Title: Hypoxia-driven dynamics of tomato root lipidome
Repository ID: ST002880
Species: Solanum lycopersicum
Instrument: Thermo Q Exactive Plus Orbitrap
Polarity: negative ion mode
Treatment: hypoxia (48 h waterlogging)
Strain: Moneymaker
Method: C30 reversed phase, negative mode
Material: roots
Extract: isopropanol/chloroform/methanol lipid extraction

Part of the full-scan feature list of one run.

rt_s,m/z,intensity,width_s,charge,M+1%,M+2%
717,886.5354,3.0e5,6,1,58,21
717,145.9224,2.6e5,24,-,-,-
717,814.5608,7.3e4,7,1,59,-
717,758.4979,4.6e5,8,1,45,14
717,116.9195,3.7e5,6,1,10,-
717,767.5315,2.2e5,6,1,49,14
717,145.0494,1.8e5,12,-,-,-
717,146.9224,1.3e5,13,-,-,-
718,859.5342,4.7e5,9,1,50,15
718,149.9357,3.3e5,27,-,-,-
718,762.5301,5.6e4,7,1,45,36
719,145.9300,7.4e4,17,-,-,-
719,117.9350,2.2e5,30,-,-,-
719,112.9809,6.1e4,10,-,-,-
721,429.3585,7.2e4,12,-,-,-
722,133.9223,1.0e5,7,-,-,-
724,951.2345,3.5e5,6,1,82,72
724,116.9194,2.6e5,2,-,-,-
724,146.9225,1.0e5,3,-,-,-
724,313.0785,5.5e4,6,1,26,20
724,738.4530,6.5e4,16,-,-,-
724,116.9197,2.5e5,3,-,-,-
726,116.9194,2.6e5,4,-,-,-
729,134.8934,2.7e5,12,-,-,-
730,100.9321,4.7e5,5,-,-,-
730,116.9194,2.5e5,6,-,-,-
730,146.9224,9.2e4,10,-,-,-
730,136.8904,8.1e4,13,-,-,-
730,838.4339,5.9e4,13,-,-,-
730,561.5228,6.7e4,8,1,41,-
731,830.5698,5.9e4,6,1,29,-
733,707.4867,1.3e5,9,1,33,9
733,760.5573,1.0e5,6,1,36,15
733,831.5298,9.2e4,6,1,60,-
734,846.4304,1.1e5,15,1,32,12
734,146.9223,1.1e5,5,-,-,-
735,845.4278,1.8e5,15,-,-,-
736,767.5308,6.3e4,8,-,-,-
737,598.5054,2.8e5,7,1,43,9
737,100.9244,7.0e4,17,-,-,-
737,149.9357,3.1e5,11,-,-,-
737,666.4925,8.0e4,6,1,45,-
738,843.5301,5.8e4,10,1,49,25
739,145.0494,1.8e5,14,-,-,-
739,112.9799,9.0e4,6,-,-,-
739,595.4214,3.5e5,7,1,36,8
740,146.9220,1.1e5,4,-,-,-
740,112.9801,7.7e4,7,-,-,-
741,519.3300,6.5e4,8,1,29,-
742,112.9803,8.5e4,6,-,-,-
742,112.9460,7.9e4,5,-,-,-
743,596.4895,2.2e5,7,1,35,-
743,664.4771,1.9e5,5,1,40,-
743,710.4666,1.4e5,7,1,52,-
743,113.0228,1.1e5,7,-,-,-
744,756.5183,1.4e5,7,1,49,-
745,835.5583,8.4e4,9,1,49,15
745,146.9221,1.0e5,6,-,-,-
746,771.5181,1.3e5,15,-,-,-
746,112.9445,7.8e4,4,-,-,-
749,768.5178,5.7e4,12,1,42,-
750,756.5627,1.1e5,7,-,-,-
750,146.9219,9.2e4,6,-,-,-
750,112.9802,9.7e4,11,-,-,-
750,112.9446,8.5e4,2,-,-,-
750,158.9896,6.5e4,16,-,-,-
751,973.6103,2.4e5,8,1,57,22
751,112.9808,7.2e4,8,-,-,-
752,859.5340,4.0e5,8,1,51,15
752,112.9462,1.0e5,5,-,-,-
752,145.9224,3.5e5,21,-,-,-
752,149.9357,3.4e5,32,-,-,-
753,776.5447,1.8e5,11,1,51,16
753,145.0494,1.8e5,38,-,-,-
753,113.0228,1.6e5,3,-,-,-
753,138.0184,1.2e5,38,-,-,-
754,103.0386,1.0e5,194,-,-,-
755,595.4217,6.5e4,14,1,40,-
756,212.9102,4.5e5,15,-,-,-
756,133.9223,2.0e5,28,-,-,-
756,798.5277,6.1e4,6,-,-,-
757,226.9780,2.7e5,15,-,-,-
757,160.9781,7.1e4,20,-,-,-
757,218.8773,7.1e4,31,-,-,-
757,683.4656,1.5e5,15,1,35,-
757,781.5474,6.4e4,7,1,36,-
758,786.5733,7.6e4,10,-,-,-
758,113.0235,1.5e5,3,-,-,-
759,221.8782,6.1e4,43,-,-,-
759,117.9177,1.4e5,31,-,-,-
759,112.9449,1.2e5,7,-,-,-
759,100.9245,1.2e5,19,-,-,-
759,224.8797,6.8e4,37,-,-,-
759,778.5836,5.9e4,8,1,63,-
760,156.9799,3.6e5,19,1,4,24
760,117.9349,3.5e5,30,-,-,-
760,117.9272,3.2e5,21,1,9,6
760,772.5134,3.2e5,10,1,41,10
760,118.9228,1.5e5,19,-,-,-
760,112.9800,1.5e5,11,-,-,-
760,114.9326,1.4e5,31,-,-,-
760,739.5403,1.2e5,8,-,-,-
760,764.5230,1.2e5,12,1,66,16
760,118.9255,7.8e4,20,-,-,-
760,433.3685,5.6e4,20,1,37,-
760,127.0387,5.5e4,18,-,-,-
761,258.9006,2.1e5,13,-,-,-
761,101.9322,1.3e5,20,-,-,-
762,145.9224,4.5e5,11,1,10,16
762,113.9875,4.3e5,11,-,-,-
762,784.5134,2.6e5,10,1,47,-
762,112.9882,1.3e5,23,-,-,-
762,145.9300,1.2e5,19,-,-,-
762,112.9462,1.0e5,4,-,-,-
762,131.9143,9.5e4,19,1,18,-
762,200.8581,8.1e4,15,-,-,-
762,567.4264,6.5e4,9,-,-,-
763,189.9203,2.9e5,20,-,-,-
763,793.5142,2.4e5,8,1,43,13
763,113.9248,2.4e5,25,-,-,-
763,142.9277,1.9e5,31,-,-,-
763,113.0227,1.8e5,7,-,-,-
763,219.8781,1.0e5,40,-,-,-
763,130.9277,9.6e4,32,-,-,-
763,160.9173,8.7e4,19,-,-,-
763,820.5335,6.4e4,10,1,37,-
763,752.5235,3.9e5,15,1,44,14
764,112.9805,1.3e5,9,-,-,-
764,797.5420,7.5e4,6,-,-,-
764,681.4196,5.8e4,8,-,-,-
765,819.5297,1.5e5,10,-,-,-
765,173.9252,5.6e4,22,-,-,-
766,112.9448,1.1e5,5,-,-,-
766,112.9803,1.1e5,7,-,-,-
766,248.9602,7.9e4,3,-,-,-
767,764.5456,1.4e5,14,-,-,-
768,113.0237,7.3e4,3,-,-,-
768,112.9459,6.5e4,3,-,-,-
769,100.9321,3.2e5,1,-,-,-
770,100.9321,3.5e5,4,-,-,-
773,112.9450,5.8e4,7,-,-,-
774,100.9321,2.7e5,8,-,-,-
775,149.9357,2.4e5,6,-,-,-
775,765.5489,7.6e4,7,1,22,-
775,475.3791,6.4e4,10,1,38,-
775,112.9803,6.1e4,11,-,-,-
778,806.5720,6.7e4,16,1,25,-
779,113.0228,7.6e4,5,-,-,-
779,756.5184,1.2e5,9,1,52,16
780,733.5029,6.7e4,7,1,49,-
783,891.5441,9.8e4,5,1,47,14
783,767.5311,8.8e4,7,1,38,-
784,688.4919,4.0e5,7,1,35,8
785,159.9745,2.7e5,4,-,-,-
785,116.9194,1.8e5,19,-,-,-
786,797.5420,9.4e4,8,1,48,18
788,100.9321,3.2e5,8,-,-,-
788,112.9449,7.7e4,6,-,-,-
789,159.9745,2.4e5,2,-,-,-
791,159.9745,2.7e5,2,-,-,-
791,790.5605,2.3e5,10,-,-,-
791,831.5854,1.3e5,11,-,-,-
791,113.0227,1.0e5,3,-,-,-
792,397.3685,1.7e5,11,1,25,-
792,791.5641,1.2e5,13,1,31,-
793,529.5304,7.7e4,9,1,45,-
794,565.5095,1.0e5,7,1,32,30
794,149.9357,2.9e5,15,-,-,-
794,592.5285,1.4e5,9,1,41,9
794,642.5198,1.4e5,13,-,-,-
794,146.9223,1.1e5,60,-,-,-
794,673.4720,1.0e5,17,-,-,-
794,600.5210,7.9e4,12,1,47,9
795,717.4714,1.8e5,16,1,42,-
795,987.6258,1.5e5,12,1,60,30
796,159.9745,3.6e5,5,-,-,-
797,113.0222,9.8e4,5,-,-,-
798,113.0232,1.3e5,9,-,-,-
798,226.9780,1.1e5,7,-,-,-
798,786.5735,9.1e4,7,1,50,15
798,112.9445,8.4e4,5,-,-,-
798,697.4816,8.2e4,14,1,38,-
799,797.6042,4.8e5,16,1,46,-
799,113.9875,3.2e5,10,-,-,-
799,812.5452,6.2e4,15,1,65,25
800,145.9224,2.1e5,19,-,-,-
800,117.9272,1.6e5,38,-,-,-
800,113.9248,1.2e5,41,-,-,-
800,112.9457,9.8e4,5,-,-,-
800,648.4821,6.3e4,5,1,40,-
800,116.9194,3.0e5,12,-,-,-
800,149.9357,3.0e5,24,-,-,-
800,580.4945,1.5e5,12,1,33,-
801,121.0281,1.2e5,26,-,-,-
801,134.8933,1.0e5,6,-,-,-
802,113.0224,7.3e4,3,-,-,-
802,147.9200,6.5e4,48,-,-,-
802,145.0494,1.8e5,41,-,-,-
802,134.8933,1.3e5,15,-,-,-
802,113.0229,1.1e5,4,-,-,-
